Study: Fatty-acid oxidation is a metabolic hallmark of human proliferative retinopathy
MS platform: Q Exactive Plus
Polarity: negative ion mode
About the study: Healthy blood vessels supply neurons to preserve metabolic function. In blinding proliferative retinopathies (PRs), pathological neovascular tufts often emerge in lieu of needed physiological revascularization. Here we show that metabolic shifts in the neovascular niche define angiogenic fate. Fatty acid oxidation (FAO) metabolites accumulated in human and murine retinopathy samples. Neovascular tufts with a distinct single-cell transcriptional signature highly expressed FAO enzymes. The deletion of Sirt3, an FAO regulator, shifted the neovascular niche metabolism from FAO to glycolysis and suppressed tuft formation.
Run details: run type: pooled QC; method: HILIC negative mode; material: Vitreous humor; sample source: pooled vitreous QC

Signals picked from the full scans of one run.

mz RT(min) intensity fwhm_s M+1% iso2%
432.265 3.54 2.4e5 2 - -
551.359 3.55 2.5e5 6 - -
476.339 3.55 1.9e5 2 - -
212.086 3.56 3.2e5 4 - -
649.033 3.56 1.9e5 6 - -
82.003 3.56 2.9e5 3 - -
158.912 3.56 2.1e5 5 - -
440.998 3.57 2.4e5 2 - -
156.028 3.57 5.0e5 5 - -
126.003 3.57 2.8e5 4 - -
489.284 3.58 2.9e5 1 - -
214.082 3.58 2.7e5 3 - -
284.052 3.59 4.4e5 4 - -
196.029 3.59 4.2e5 9 - -
206.011 3.59 7.8e5 6 - -
426.076 3.59 1.9e5 2 - -
262.070 3.60 1.4e6 6 - -
366.055 3.60 3.8e5 4 - -
317.021 3.60 3.0e5 1 - -
202.049 3.60 2.8e5 3 - -
448.058 3.60 2.6e5 3 - -
370.017 3.60 2.0e5 2 - -
567.356 3.60 1.8e5 2 - -
249.977 3.61 1.9e5 6 - -
215.074 3.61 3.2e5 6 - -
406.250 3.61 2.6e5 2 - -
476.339 3.61 1.7e5 1 - -
103.040 3.62 1.4e6 2 - -
344.073 3.62 3.0e5 3 - -
255.108 3.62 1.3e6 8 - -
656.999 3.62 3.2e5 6 - -
263.073 3.62 2.0e5 2 - -
141.044 3.62 1.7e5 1 - -
410.988 3.63 4.4e5 13 - -
141.071 3.63 4.3e5 30 - -
501.117 3.63 2.2e5 3 - -
129.006 3.63 2.1e5 3 - -
82.003 3.63 2.0e5 3 - -
605.042 3.63 1.7e5 1 - -
131.072 3.63 3.5e5 10 - -
199.059 3.64 1.8e6 12 - -
143.991 3.64 1.0e6 10 - -
142.023 3.64 6.1e5 3 - -
337.111 3.64 5.1e5 7 - -
131.083 3.64 4.8e5 9 - -
145.051 3.64 3.9e5 6 - -
419.114 3.64 3.2e5 5 - -
456.018 3.64 2.8e5 5 - -
119.035 3.64 2.2e5 3 - -
212.065 3.64 3.4e5 4 - -
538.019 3.64 2.2e5 2 - -
328.985 3.64 1.7e5 2 - -
141.028 3.65 5.6e5 6 - -
214.082 3.65 2.2e5 5 - -
202.034 3.65 1.7e5 2 - -
223.009 3.66 2.3e5 6 - -
154.947 3.66 2.8e5 3 - -
385.008 3.66 2.6e5 3 - -
175.051 3.66 2.0e5 2 - -
105.990 3.66 1.7e5 4 - -
212.085 3.67 3.8e5 9 - -
383.234 3.67 1.8e5 4 - -
205.160 3.67 1.6e5 4 - -
212.064 3.67 3.4e5 2 - -
358.995 3.68 2.7e5 5 - -
287.098 3.68 1.9e5 6 - -
693.386 3.68 1.8e5 3 - -
270.102 3.68 1.7e5 8 - -
188.987 3.69 5.4e5 8 - -
141.006 3.69 3.7e5 2 - -
223.032 3.69 2.5e5 2 - -
141.041 3.69 2.1e5 2 - -
509.314 3.69 1.7e5 4 - -
731.037 3.69 2.1e5 3 - -
71.014 3.69 2.0e5 2 - -
304.170 3.69 1.9e5 4 - -
130.944 3.70 2.0e5 2 - -
468.305 3.70 1.7e5 2 - -
126.905 3.70 1.4e6 4 - -
212.064 3.70 3.8e5 9 - -
581.371 3.70 2.4e5 3 - -
200.062 3.70 1.8e5 1 - -
168.963 3.71 1.8e5 2 - -
691.388 3.71 3.7e5 10 - -
495.007 3.71 2.4e5 17 - -
278.154 3.71 2.3e5 2 - -
143.071 3.71 2.0e5 3 - -
159.103 3.72 1.0e6 11 - -
209.067 3.72 7.5e5 39 - -
440.998 3.72 2.3e5 3 - -
214.079 3.72 2.2e5 1 - -
506.302 3.73 2.1e5 2 - -
210.008 3.73 2.0e5 1 - -
126.905 3.73 1.5e6 4 - -
122.022 3.73 3.4e5 25 - -
661.376 3.73 2.7e5 2 - -
303.006 3.73 2.3e5 6 - -
101.061 3.73 1.7e5 2 - -
241.106 3.73 2.7e5 5 - -
248.997 3.74 3.1e5 5 - -
82.003 3.74 2.9e5 2 - -
358.946 3.74 1.7e5 2 - -
306.149 3.74 1.7e5 3 - -
188.018 3.74 2.1e5 5 - -
141.030 3.75 4.0e5 4 - -
246.981 3.75 2.7e5 2 - -
593.332 3.75 1.7e5 3 - -
461.292 3.75 1.7e5 10 - -
175.051 3.76 2.0e5 3 - -
212.086 3.76 3.3e5 2 - -
214.082 3.76 2.4e5 4 - -
119.035 3.76 2.1e5 1 - -
459.313 3.76 1.7e5 4 - -
276.992 3.77 2.7e5 7 - -
492.286 3.77 3.7e5 12 - -
507.296 3.77 2.0e5 3 - -
693.385 3.77 1.7e5 2 - -
124.992 3.77 1.6e6 7 - -
331.000 3.77 5.7e5 23 - -
129.019 3.77 2.2e5 4 - -
317.021 3.77 2.1e5 2 - -
178.088 3.77 2.1e5 6 - -
250.109 3.77 1.7e5 4 - -
377.056 3.77 1.6e5 3 - -
133.051 3.78 1.4e6 14 - -
113.036 3.78 2.8e5 4 - -
114.020 3.78 2.1e5 4 - -
643.365 3.78 1.6e5 3 - -
131.046 3.78 1.5e6 5 - -
213.050 3.78 9.9e5 4 - -
225.080 3.78 5.5e5 32 - -
481.318 3.78 4.4e5 16 - -
157.033 3.78 2.2e5 1 - -
538.020 3.78 1.9e5 2 - -
94.981 3.79 1.0e6 36 - -
494.302 3.79 9.1e5 36 30 -
186.974 3.79 8.8e5 20 - -
537.344 3.79 6.4e5 19 33 -
177.047 3.79 3.3e5 13 - -
205.054 3.79 2.9e5 9 - -
523.328 3.79 2.6e5 8 - -
432.265 3.79 2.2e5 2 - -
528.355 3.79 1.6e5 5 - -
525.344 3.79 1.3e6 13 - -
208.069 3.79 9.5e5 31 - -
211.065 3.79 7.7e5 23 - -
364.239 3.79 6.2e5 20 - -
194.054 3.79 5.5e5 24 - -
434.300 3.79 4.4e5 11 - -
508.318 3.79 4.0e5 13 - -
486.316 3.79 3.8e5 10 - -
169.018 3.79 3.8e5 20 - -
175.035 3.79 2.7e5 4 - -
321.197 3.79 2.3e5 3 - -
333.262 3.79 2.1e5 2 - -
305.006 3.79 2.0e5 6 - -
272.089 3.79 1.9e5 3 - -
295.053 3.79 1.9e5 5 - -
225.063 3.79 1.9e5 8 - -
176.039 3.79 1.8e5 5 - -
143.108 3.79 1.7e5 2 - -
134.054 3.79 1.7e5 4 - -
192.070 3.80 7.3e5 52 - -
497.313 3.80 5.9e5 11 26 -
195.051 3.80 4.5e5 17 - -
130.088 3.80 3.9e5 13 - -
493.318 3.80 3.9e5 5 - -
482.302 3.80 3.9e5 9 - -
267.091 3.80 3.7e5 10 - -
76.970 3.80 3.6e5 10 - -
617.350 3.80 3.4e5 12 - -
253.021 3.80 2.9e5 8 - -
599.382 3.80 2.9e5 7 - -
209.074 3.80 2.7e5 7 - -
141.036 3.80 2.0e5 5 - -
108.996 3.80 7.5e5 18 - -
365.223 3.80 6.1e5 18 - -
278.154 3.80 2.8e5 5 - -
328.985 3.80 2.1e5 2 - -
420.265 3.80 1.8e5 2 - -
431.281 3.80 1.7e5 6 - -
485.313 3.80 1.3e6 20 - -
467.302 3.80 5.5e5 16 - -
463.308 3.80 5.2e5 12 - -
258.047 3.80 3.4e5 5 - -
200.989 3.80 3.3e5 9 - -
442.271 3.80 2.8e5 6 - -
453.287 3.80 1.9e5 1 - -
138.020 3.81 2.0e5 2 - -
141.043 3.81 2.2e5 1 - -
510.296 3.81 2.1e5 3 - -
205.160 3.81 1.6e5 3 - -
253.075 3.82 6.4e5 27 - -
526.347 3.82 4.3e5 13 - -
174.059 3.82 4.0e5 9 - -
471.298 3.82 2.9e5 8 - -
340.051 3.82 2.4e5 2 - -
475.308 3.82 2.4e5 3 - -
140.988 3.82 1.9e5 2 - -
116.973 3.82 1.7e5 2 - -
